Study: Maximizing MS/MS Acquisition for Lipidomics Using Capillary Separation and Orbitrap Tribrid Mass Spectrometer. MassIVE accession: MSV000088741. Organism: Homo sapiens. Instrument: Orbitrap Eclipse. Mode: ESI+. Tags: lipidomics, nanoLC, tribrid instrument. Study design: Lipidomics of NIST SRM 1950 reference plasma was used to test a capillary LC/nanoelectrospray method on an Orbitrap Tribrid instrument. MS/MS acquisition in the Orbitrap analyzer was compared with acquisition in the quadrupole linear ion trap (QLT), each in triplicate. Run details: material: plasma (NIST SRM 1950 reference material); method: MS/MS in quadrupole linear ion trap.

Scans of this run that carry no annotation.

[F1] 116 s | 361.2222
56.9340 -- 21
91.0901 -- 28
99.0040 -- 41
101.0261 -- 20
111.1180 -- 22
115.0881 -- 24
116.0781 -- 22
129.0590 -- 100
143.0930 -- 30
163.0581 -- 80
185.0690 -- 53
216.7740 -- 20
260.9631 -- 22
287.0920 -- 24
301.0130 -- 26
302.2100 -- 22
325.2420 -- 25
343.0180 -- 36

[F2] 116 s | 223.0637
52.9310 -- 2
54.9131 -- 100
56.9890 -- 5
68.9851 -- 5
79.0291 -- 11
81.0831 -- 31
83.0101 -- 1
95.0920 -- 3
97.1290 -- 2
99.0140 -- 2
105.0471 -- 41
109.1110 -- 3
123.1120 -- 3
146.9610 -- 8
165.0300 -- 2
197.0370 -- 3
208.8870 -- 3
209.2370 -- 2

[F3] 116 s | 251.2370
56.9890 -- 14
58.9431 -- 100
95.1060 -- 12
99.0380 -- 19
105.0700 -- 3
117.1381 -- 3
120.0490 -- 7
121.0670 -- 3
137.1241 -- 3
148.9850 -- 34
151.9721 -- 4
153.0630 -- 11
163.1310 -- 3
175.0930 -- 4
191.1710 -- 6
209.2230 -- 3
215.0751 -- 3
233.0741 -- 16

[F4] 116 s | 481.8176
240.8340 -- 18
247.9661 -- 13
350.9751 -- 14
357.0991 -- 14
375.9590 -- 15
407.3740 -- 15
407.6900 -- 34
407.9910 -- 100
408.4361 -- 19
425.6741 -- 57
425.9750 -- 53
435.8281 -- 38
438.4700 -- 17
441.6861 -- 16
444.0280 -- 38
449.3790 -- 13
454.0450 -- 21
463.8290 -- 21

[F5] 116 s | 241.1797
56.9700 -- 29
68.9961 -- 31
70.9940 -- 15
82.9391 -- 37
85.9471 -- 20
95.1270 -- 18
97.0060 -- 19
105.0250 -- 15
111.0220 -- 23
121.0581 -- 29
138.9620 -- 17
140.9240 -- 16
156.9370 -- 36
158.9181 -- 24
185.1300 -- 23
196.9400 -- 100
212.9610 -- 50
223.0511 -- 42

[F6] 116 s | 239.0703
56.9380 -- 20
58.9891 -- 7
69.0000 -- 7
72.9881 -- 44
81.0370 -- 10
83.0130 -- 7
89.0350 -- 23
91.0220 -- 62
94.9881 -- 16
97.0300 -- 7
105.0090 -- 23
109.0471 -- 10
111.0710 -- 8
123.0810 -- 23
133.0351 -- 12
151.1011 -- 8
210.9930 -- 7
220.9980 -- 100

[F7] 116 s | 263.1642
54.9851 -- 31
68.8990 -- 26
81.0491 -- 33
95.0621 -- 28
98.9861 -- 26
109.0341 -- 27
121.1121 -- 40
133.0821 -- 23
135.0520 -- 56
137.1241 -- 41
144.9680 -- 45
148.9290 -- 31
160.9271 -- 78
163.0630 -- 93
207.1660 -- 24
217.0470 -- 80
219.0760 -- 47
245.0760 -- 100

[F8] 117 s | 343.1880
56.9830 -- 17
73.0570 -- 60
75.0380 -- 12
80.9600 -- 11
91.0890 -- 56
92.9730 -- 8
95.0341 -- 14
101.0810 -- 9
105.0420 -- 40
142.9540 -- 15
149.0861 -- 8
163.0410 -- 100
202.1011 -- 17
219.9391 -- 24
283.0211 -- 9
324.9960 -- 11
325.3620 -- 11
326.9960 -- 29

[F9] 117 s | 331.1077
54.9330 -- 4
72.9781 -- 4
81.0350 -- 4
84.9701 -- 4
97.1320 -- 4
99.0220 -- 100
100.9150 -- 4
108.0670 -- 39
117.0491 -- 5
149.0690 -- 5
165.0181 -- 4
168.9990 -- 4
175.1930 -- 4
176.9281 -- 7
203.1740 -- 6
229.0250 -- 6
258.9180 -- 4
270.8530 -- 7

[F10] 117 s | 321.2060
69.0790 -- 9
99.0010 -- 100
100.9660 -- 7
108.9920 -- 8
111.0351 -- 17
120.8540 -- 7
121.1600 -- 18
122.9631 -- 7
125.0330 -- 7
132.9161 -- 7
137.0501 -- 7
149.1680 -- 9
163.1281 -- 10
191.1350 -- 7
214.8880 -- 10
227.0940 -- 9
285.2471 -- 9
302.9931 -- 8

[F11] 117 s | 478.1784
149.0040 -- 41
150.9701 -- 20
167.0031 -- 41
168.9700 -- 20
221.0250 -- 40
222.1080 -- 17
223.0571 -- 48
225.0460 -- 61
226.0130 -- 21
226.9050 -- 51
239.0550 -- 53
240.0680 -- 24
241.0440 -- 48
295.1511 -- 19
297.0511 -- 55
299.0140 -- 42
301.0830 -- 55
371.1100 -- 100

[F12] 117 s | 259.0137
56.9400 -- 21
95.0460 -- 26
99.1221 -- 39
100.9620 -- 49
111.0710 -- 61
119.1080 -- 25
129.9251 -- 19
135.0130 -- 26
147.0780 -- 29
156.8230 -- 26
159.0430 -- 100
160.9660 -- 25
166.9080 -- 31
175.1220 -- 36
189.1950 -- 22
197.0550 -- 23
212.9810 -- 61
214.9730 -- 36

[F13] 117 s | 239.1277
44.9061 -- 20
56.9471 -- 13
73.0191 -- 34
81.0850 -- 9
83.0460 -- 5
89.0550 -- 19
91.0220 -- 50
95.0031 -- 10
105.0350 -- 15
109.0511 -- 8
111.0410 -- 5
121.0400 -- 5
122.9941 -- 13
133.0560 -- 10
148.9390 -- 5
163.1190 -- 12
179.0860 -- 6
221.1151 -- 100

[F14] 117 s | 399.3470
56.9750 -- 70
57.9950 -- 21
70.9790 -- 81
71.9550 -- 23
83.0820 -- 34
85.0400 -- 45
88.0700 -- 46
101.0391 -- 57
111.0350 -- 100
112.0641 -- 49
128.9881 -- 46
143.0240 -- 30
146.9890 -- 35
159.0820 -- 21
198.9840 -- 47
213.0100 -- 25
259.1030 -- 24
354.0590 -- 19

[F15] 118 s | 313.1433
54.9080 -- 49
56.9531 -- 43
69.0401 -- 14
71.0910 -- 25
81.0281 -- 44
91.1171 -- 54
92.0861 -- 39
93.0870 -- 33
97.0990 -- 22
111.0790 -- 15
121.0970 -- 54
139.0810 -- 100
149.0730 -- 46
185.0950 -- 26
203.0771 -- 75
225.1720 -- 18
226.0750 -- 61
227.0670 -- 23

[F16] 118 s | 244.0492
54.9680 -- 100
57.9860 -- 5
73.0100 -- 34
84.9341 -- 13
102.9560 -- 3
109.1020 -- 3
111.9800 -- 11
129.9390 -- 5
132.1540 -- 3
155.0931 -- 4
157.8950 -- 6
159.9230 -- 28
180.1980 -- 3
188.1050 -- 7
197.9541 -- 7
208.1541 -- 3
216.1050 -- 23
226.1460 -- 5

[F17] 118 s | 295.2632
56.9730 -- 3
73.0171 -- 20
75.0050 -- 1
91.0080 -- 23
209.0040 -- 1
225.0721 -- 100
227.0030 -- 16
228.9910 -- 2

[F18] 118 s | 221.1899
56.9621 -- 2
60.9660 -- 2
62.8970 -- 1
72.9831 -- 100
74.9881 -- 4
76.9990 -- 2
90.9881 -- 92
93.0560 -- 2
95.0461 -- 11
104.9731 -- 3
121.0940 -- 2
136.9770 -- 3
142.9690 -- 3
151.0741 -- 2
161.1580 -- 2
179.1030 -- 2
193.1820 -- 2
207.0130 -- 3

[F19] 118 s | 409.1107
86.9430 -- 33
115.1330 -- 19
157.8440 -- 31
174.9621 -- 22
211.9440 -- 21
219.0010 -- 20
229.0181 -- 100
230.0170 -- 91
246.8800 -- 19
248.0440 -- 22
256.9250 -- 21
271.1121 -- 39
271.8980 -- 33
293.9231 -- 24
323.3390 -- 19
324.2890 -- 31
328.0310 -- 21
375.2241 -- 24

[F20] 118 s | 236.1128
56.0040 -- 8
56.9571 -- 31
57.9491 -- 14
58.9190 -- 4
76.8871 -- 4
95.0880 -- 39
104.0290 -- 9
104.9311 -- 14
107.0660 -- 5
135.0771 -- 4
140.9870 -- 36
143.0021 -- 4
148.1380 -- 3
176.1220 -- 3
179.1450 -- 9
180.0910 -- 41
218.2300 -- 4
219.0460 -- 100

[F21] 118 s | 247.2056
55.0270 -- 32
69.0221 -- 25
72.9811 -- 23
83.0020 -- 29
97.0081 -- 23
100.0070 -- 26
107.0010 -- 28
115.1500 -- 63
116.0750 -- 40
118.9971 -- 42
121.1600 -- 23
131.1320 -- 25
135.1351 -- 34
140.0421 -- 23
163.0620 -- 36
177.1131 -- 35
223.9711 -- 100
229.0810 -- 52

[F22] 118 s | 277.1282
91.0410 -- 10
99.1050 -- 11
133.1350 -- 11
137.0770 -- 9
138.8361 -- 11
149.0891 -- 12
156.9700 -- 43
158.8280 -- 14
159.1330 -- 25
161.1070 -- 14
171.0850 -- 10
183.1790 -- 8
189.0011 -- 10
217.2020 -- 8
220.9660 -- 17
221.2740 -- 10
234.0511 -- 8
235.1370 -- 100

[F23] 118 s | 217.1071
77.0370 -- 13
81.1070 -- 1
95.0820 -- 100
105.0430 -- 16
140.9270 -- 33
159.0321 -- 1
161.1020 -- 1
201.0320 -- 1
203.1470 -- 2

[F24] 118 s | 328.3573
57.0591 -- 6
69.0050 -- 3
72.8941 -- 4
84.8850 -- 3
91.0640 -- 7
95.0170 -- 4
99.0140 -- 10
135.1041 -- 3
215.1711 -- 3
221.0980 -- 59
224.9240 -- 26
225.2460 -- 6
227.0961 -- 9
232.8890 -- 3
233.9081 -- 3
237.9961 -- 5
239.0300 -- 100
240.1960 -- 4

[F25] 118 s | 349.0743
56.9040 -- 21
72.9720 -- 5
81.0091 -- 5
98.9760 -- 11
119.0410 -- 9
135.1461 -- 6
147.0880 -- 100
149.0541 -- 23
157.1641 -- 6
188.9151 -- 9
213.0231 -- 10
223.1050 -- 5
229.0451 -- 30
259.9900 -- 6
263.0630 -- 7
271.0570 -- 9
289.0030 -- 6
331.2350 -- 21

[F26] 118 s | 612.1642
72.9110 -- 26
148.9571 -- 8
167.1160 -- 11
221.0240 -- 28
239.1670 -- 20
244.1220 -- 8
285.0550 -- 24
286.7750 -- 10
287.2490 -- 19
298.9300 -- 29
301.0710 -- 27
355.1000 -- 83
356.1031 -- 90
357.0060 -- 100
416.9450 -- 10
420.8310 -- 12
490.9561 -- 10
577.1180 -- 9

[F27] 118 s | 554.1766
221.0100 -- 100
223.0051 -- 83
225.0901 -- 50
226.8820 -- 31
239.0720 -- 38
240.0780 -- 41
241.0741 -- 90
242.0770 -- 21
247.8630 -- 18
295.1131 -- 29
298.0510 -- 22
301.0490 -- 68
315.3240 -- 18
355.1070 -- 40
371.0660 -- 38
373.2171 -- 24
374.8050 -- 21
413.2310 -- 50

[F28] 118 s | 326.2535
56.9430 -- 24
58.9530 -- 100
71.0360 -- 19
85.0410 -- 17
87.0540 -- 7
88.0351 -- 41
89.0950 -- 14
95.0591 -- 8
117.1031 -- 23
121.0650 -- 40
142.0240 -- 8
164.9351 -- 11
179.0661 -- 13
183.0941 -- 31
185.2010 -- 7
189.0431 -- 10
233.9151 -- 10
308.0440 -- 9

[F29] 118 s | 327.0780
68.9710 -- 2
73.0990 -- 2
98.9420 -- 100
101.0700 -- 2
128.8880 -- 2
139.0191 -- 2
158.1210 -- 2
175.0730 -- 12
176.9021 -- 4
187.0480 -- 3
221.1720 -- 4
222.0441 -- 10
224.9870 -- 2
226.0770 -- 4
226.9851 -- 2
239.0480 -- 4
239.9890 -- 12
256.8300 -- 2

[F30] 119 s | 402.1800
91.0570 -- 16
98.9850 -- 100
100.0060 -- 36
149.0220 -- 37
149.9970 -- 18
167.0251 -- 19
168.0010 -- 18
171.0741 -- 20
221.0950 -- 45
222.0890 -- 65
224.9870 -- 74
226.0760 -- 99
239.0780 -- 58
239.9530 -- 87
295.1490 -- 33
296.1360 -- 83
299.9890 -- 42
314.1160 -- 19

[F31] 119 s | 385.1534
72.9980 -- 25
91.0400 -- 26
149.0190 -- 20
166.9980 -- 18
168.9610 -- 15
221.0580 -- 18
222.0940 -- 15
223.0331 -- 48
225.0990 -- 70
226.0730 -- 28
227.0680 -- 100
229.0320 -- 17
239.1130 -- 31
239.9720 -- 12
241.0200 -- 43
297.0980 -- 22
298.0351 -- 13
301.0490 -- 36

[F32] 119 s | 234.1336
55.0091 -- 10
56.9790 -- 6
71.0571 -- 5
83.0210 -- 16
89.0800 -- 8
98.9740 -- 5
101.0920 -- 13
111.1020 -- 59
129.0050 -- 21
136.0081 -- 5
147.0810 -- 10
155.0101 -- 75
173.0370 -- 100
192.1311 -- 5
199.0650 -- 14
206.0771 -- 4
217.0970 -- 98
234.1351 -- 70

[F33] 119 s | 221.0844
57.0460 -- 5
73.0120 -- 32
74.0940 -- 4
75.0371 -- 12
88.9900 -- 3
91.0860 -- 27
92.1140 -- 5
93.0470 -- 16
94.9990 -- 3
109.0470 -- 3
121.1130 -- 6
123.1210 -- 5
135.0910 -- 3
145.0680 -- 3
148.9171 -- 100
177.0820 -- 6
205.1371 -- 5
209.0320 -- 12

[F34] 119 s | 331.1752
54.9320 -- 8
68.8970 -- 4
72.8961 -- 6
81.0590 -- 9
85.0611 -- 4
90.8991 -- 4
92.0180 -- 6
98.9660 -- 100
107.9890 -- 27
117.1000 -- 9
174.9260 -- 4
176.9230 -- 9
202.9221 -- 5
218.9891 -- 5
223.9720 -- 4
229.0830 -- 4
259.2470 -- 4
313.3631 -- 4

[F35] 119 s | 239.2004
54.9700 -- 6
56.9420 -- 21
58.9300 -- 6
73.0600 -- 39
88.9830 -- 21
91.0380 -- 50
95.0500 -- 10
97.0520 -- 9
105.0401 -- 19
109.0770 -- 11
111.0650 -- 7
121.0141 -- 8
123.0840 -- 11
133.0800 -- 9
148.9710 -- 8
160.9600 -- 6
163.1030 -- 7
221.1200 -- 100

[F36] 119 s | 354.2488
57.0121 -- 13
59.0250 -- 33
71.0401 -- 11
85.0311 -- 13
86.9811 -- 100
98.9180 -- 14
99.8961 -- 5
100.9781 -- 22
103.1361 -- 16
134.0610 -- 9
142.0220 -- 11
170.9800 -- 5
182.0760 -- 6
224.9121 -- 9
256.0350 -- 7
280.0500 -- 6
281.9401 -- 6
336.1301 -- 16

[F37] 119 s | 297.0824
54.9091 -- 16
56.9650 -- 14
73.0950 -- 35
88.0040 -- 13
90.9700 -- 29
92.0430 -- 24
95.0190 -- 12
97.0680 -- 12
99.1010 -- 33
157.0510 -- 11
226.0430 -- 50
226.9510 -- 44
228.0110 -- 100
229.8470 -- 27
251.9761 -- 12
270.1320 -- 11
280.0690 -- 14
283.8810 -- 31

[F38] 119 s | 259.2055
55.0160 -- 51
57.0340 -- 98
68.9350 -- 44
70.9390 -- 44
95.1090 -- 53
101.0720 -- 84
110.8911 -- 84
122.8990 -- 47
129.0350 -- 87
158.9070 -- 89
166.8190 -- 62
175.1840 -- 57
182.9490 -- 38
197.1560 -- 62
203.0680 -- 76
212.9851 -- 79
214.8170 -- 100
240.9500 -- 66

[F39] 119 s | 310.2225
56.9791 -- 9
58.8990 -- 45
59.9480 -- 13
101.0390 -- 100
109.1311 -- 6
117.0900 -- 6
122.9560 -- 11
141.9190 -- 5
153.0700 -- 7
172.9501 -- 5
180.1541 -- 4
203.0280 -- 5
228.2880 -- 7
242.1180 -- 6
265.1620 -- 20
265.9590 -- 4
282.2600 -- 5
293.3230 -- 7

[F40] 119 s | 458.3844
56.8980 -- 19
109.0620 -- 29
127.0150 -- 100
152.9521 -- 21
181.0051 -- 17
198.9951 -- 19
228.0241 -- 14
257.9740 -- 18
277.0201 -- 21
340.6790 -- 16
350.2180 -- 18
351.0500 -- 14
355.7660 -- 16
398.0110 -- 19
404.1550 -- 14
408.4630 -- 19
440.1390 -- 24
441.2120 -- 19

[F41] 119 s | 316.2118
56.9780 -- 59
69.0560 -- 16
70.9580 -- 20
91.9680 -- 20
95.0730 -- 15
122.0350 -- 16
139.0430 -- 29
139.9300 -- 24
141.0001 -- 14
149.0241 -- 24
150.0780 -- 14
202.9370 -- 29
203.9731 -- 22
216.0900 -- 15
227.1030 -- 19
260.0240 -- 21
263.0681 -- 16
316.2141 -- 100

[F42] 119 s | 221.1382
56.9981 -- 2
72.9260 -- 96
75.0020 -- 4
77.0190 -- 4
91.0810 -- 100
92.9750 -- 3
94.9990 -- 14
105.0980 -- 4
109.0860 -- 2
119.0850 -- 2
137.1070 -- 4
142.9400 -- 3
151.0820 -- 2
161.0790 -- 4
165.0520 -- 2
175.1170 -- 3
179.0830 -- 3
206.9601 -- 3

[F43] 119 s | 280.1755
56.9731 -- 23
58.0120 -- 7
58.9501 -- 3
59.9191 -- 2
70.9020 -- 1
147.0170 -- 3
148.9691 -- 100
149.9751 -- 100
189.0090 -- 2
191.7781 -- 2
204.1450 -- 1
207.0960 -- 5
208.9910 -- 2
220.8881 -- 2
224.0010 -- 2
229.1480 -- 2
243.9740 -- 1
262.2700 -- 4

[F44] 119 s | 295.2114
56.9891 -- 4
73.0711 -- 21
91.0480 -- 21
225.0500 -- 100
226.9610 -- 17
229.0720 -- 3
277.1951 -- 1

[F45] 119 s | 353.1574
69.0921 -- 15
82.9630 -- 21
85.0480 -- 14
97.0010 -- 15
99.0970 -- 100
100.0650 -- 88
101.0510 -- 12
111.0860 -- 19
125.0640 -- 13
165.0170 -- 15
183.0450 -- 25
185.0970 -- 19
211.0570 -- 13
265.0011 -- 34
283.1370 -- 13
299.1480 -- 14
307.0070 -- 19
335.1450 -- 20

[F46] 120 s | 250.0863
55.0121 -- 28
56.9740 -- 48
59.9891 -- 28
69.0611 -- 42
71.0160 -- 30
79.0500 -- 65
87.9290 -- 28
94.9980 -- 24
101.0210 -- 80
116.9571 -- 28
119.0080 -- 47
134.1341 -- 24
161.1020 -- 43
161.9581 -- 100
194.0310 -- 40
223.0630 -- 34
226.8510 -- 26
232.0381 -- 49

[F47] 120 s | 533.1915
133.0201 -- 11
148.9441 -- 45
166.8861 -- 26
220.9860 -- 43
221.8930 -- 23
222.2710 -- 20
225.0000 -- 43
225.9780 -- 48
239.0940 -- 100
240.1300 -- 62
281.9891 -- 11
299.0760 -- 40
299.9870 -- 21
355.9590 -- 11
370.1331 -- 17
449.6920 -- 10
506.6841 -- 17
519.4420 -- 17

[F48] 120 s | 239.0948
57.0130 -- 12
73.0020 -- 24
73.9210 -- 13
87.9631 -- 14
89.0891 -- 20
91.0291 -- 44
92.0081 -- 23
94.9760 -- 15
102.9771 -- 10
106.1010 -- 18
111.0090 -- 9
123.1501 -- 21
124.1310 -- 20
142.1110 -- 9
180.1481 -- 10
212.1160 -- 16
221.9880 -- 100
223.2281 -- 15

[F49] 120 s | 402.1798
57.0100 -- 35
71.0400 -- 59
73.0300 -- 49
91.0350 -- 39
148.9630 -- 59
167.0980 -- 35
222.9050 -- 36
224.2190 -- 38
225.7840 -- 33
226.9680 -- 100
228.0070 -- 71
239.1060 -- 43
240.2180 -- 71
242.2011 -- 45
296.9911 -- 54
298.0431 -- 73
300.9440 -- 36
315.9730 -- 47

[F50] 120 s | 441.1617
56.9670 -- 12
85.9980 -- 9
87.0860 -- 11
98.9910 -- 100
100.0200 -- 20
117.0960 -- 18
150.9310 -- 8
201.8400 -- 13
216.2470 -- 10
299.9030 -- 8
301.0271 -- 31
310.0990 -- 13
352.1400 -- 8
353.1270 -- 17
354.9810 -- 9
371.1750 -- 8
388.8771 -- 9
406.2780 -- 10

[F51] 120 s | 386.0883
72.9880 -- 31
91.0060 -- 23
149.0130 -- 22
149.9960 -- 14
167.1050 -- 22
168.0620 -- 17
219.0580 -- 6
221.1070 -- 33
222.0441 -- 49
225.0550 -- 99
226.0940 -- 100
227.1140 -- 14
227.9540 -- 14
239.0441 -- 45
240.0800 -- 49
296.0651 -- 20
299.1390 -- 11
300.1070 -- 36

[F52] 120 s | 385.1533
56.9490 -- 13
71.0630 -- 22
72.9610 -- 21
101.0130 -- 22
111.0161 -- 74
129.0141 -- 100
147.0020 -- 55
221.9950 -- 13
225.0831 -- 15
226.0400 -- 27
226.9830 -- 22
227.9810 -- 29
229.0340 -- 10
241.1040 -- 23
242.0201 -- 11
284.9410 -- 20
300.0800 -- 11
355.0651 -- 22

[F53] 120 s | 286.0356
57.0110 -- 100
69.0850 -- 46
71.0030 -- 55
82.9900 -- 39
94.9660 -- 41
99.0501 -- 34
109.1141 -- 41
145.1221 -- 44
153.0430 -- 50
161.0141 -- 82
162.9300 -- 84
178.9380 -- 34
218.8551 -- 72
219.1580 -- 62
240.8681 -- 50
243.9590 -- 38
269.8970 -- 99
270.2320 -- 52

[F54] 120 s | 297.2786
54.9180 -- 10
56.9590 -- 16
68.9941 -- 8
71.0140 -- 6
73.0160 -- 21
73.9831 -- 5
74.9910 -- 7
81.0090 -- 5
83.1160 -- 6
91.0400 -- 23
92.9611 -- 6
111.0600 -- 4
225.0361 -- 29
226.0620 -- 15
227.0950 -- 100
229.0230 -- 9
281.0031 -- 10
283.0730 -- 10

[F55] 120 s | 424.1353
100.9980 -- 100
164.1740 -- 17
208.8650 -- 23
210.0110 -- 33
228.9630 -- 100
245.2991 -- 20
262.1200 -- 15
267.0530 -- 15
268.3020 -- 18
270.8790 -- 66
271.2691 -- 17
273.0170 -- 22
282.1370 -- 23
349.3771 -- 22
351.8830 -- 23
361.1640 -- 15
372.9361 -- 23
407.9790 -- 25

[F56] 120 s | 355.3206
56.9350 -- 4
59.0251 -- 2
66.9720 -- 3
72.9520 -- 66
86.0970 -- 3
91.0731 -- 63
92.9451 -- 2
95.0441 -- 3
99.0700 -- 2
112.9540 -- 2
149.1351 -- 2
199.0500 -- 2
255.1951 -- 3
268.9660 -- 15
285.0040 -- 100
287.2430 -- 2
302.8791 -- 4
339.0380 -- 2

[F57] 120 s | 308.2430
56.9300 -- 35
58.9681 -- 42
72.9461 -- 32
80.9900 -- 9
91.0311 -- 8
98.9810 -- 9
101.0630 -- 100
102.1360 -- 9
120.9880 -- 31
121.8650 -- 15
129.1280 -- 13
133.1180 -- 10
151.1220 -- 12
159.0770 -- 13
214.0260 -- 25
233.2690 -- 10
249.1490 -- 12
291.1211 -- 11

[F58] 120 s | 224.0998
58.9590 -- 16
73.0561 -- 48
73.9920 -- 21
91.0080 -- 26
91.9601 -- 20
92.9981 -- 20
100.0830 -- 12
121.9390 -- 11
133.0400 -- 8
142.0970 -- 11
148.0921 -- 13
148.9821 -- 81
149.9850 -- 100
151.8351 -- 8
155.9831 -- 14
178.0410 -- 17
192.1980 -- 8
201.1970 -- 13

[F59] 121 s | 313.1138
54.9610 -- 53
56.9640 -- 35
70.9481 -- 28
81.0220 -- 45
91.0970 -- 100
92.1210 -- 53
93.0400 -- 25
97.0081 -- 20
121.1150 -- 56
139.0840 -- 93
149.0560 -- 77
149.8891 -- 27
151.0030 -- 25
185.0341 -- 19
203.0230 -- 92
225.0070 -- 23
226.1410 -- 54
227.0040 -- 28

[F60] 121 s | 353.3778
54.9341 -- 14
56.9750 -- 88
71.0940 -- 56
85.1190 -- 39
97.0151 -- 22
99.0100 -- 100
100.0340 -- 47
101.0021 -- 23
111.1190 -- 60
125.0260 -- 24
134.9840 -- 17
136.0610 -- 18
137.1190 -- 21
161.0010 -- 16
177.0441 -- 29
265.7740 -- 26
317.3250 -- 40
335.1331 -- 23
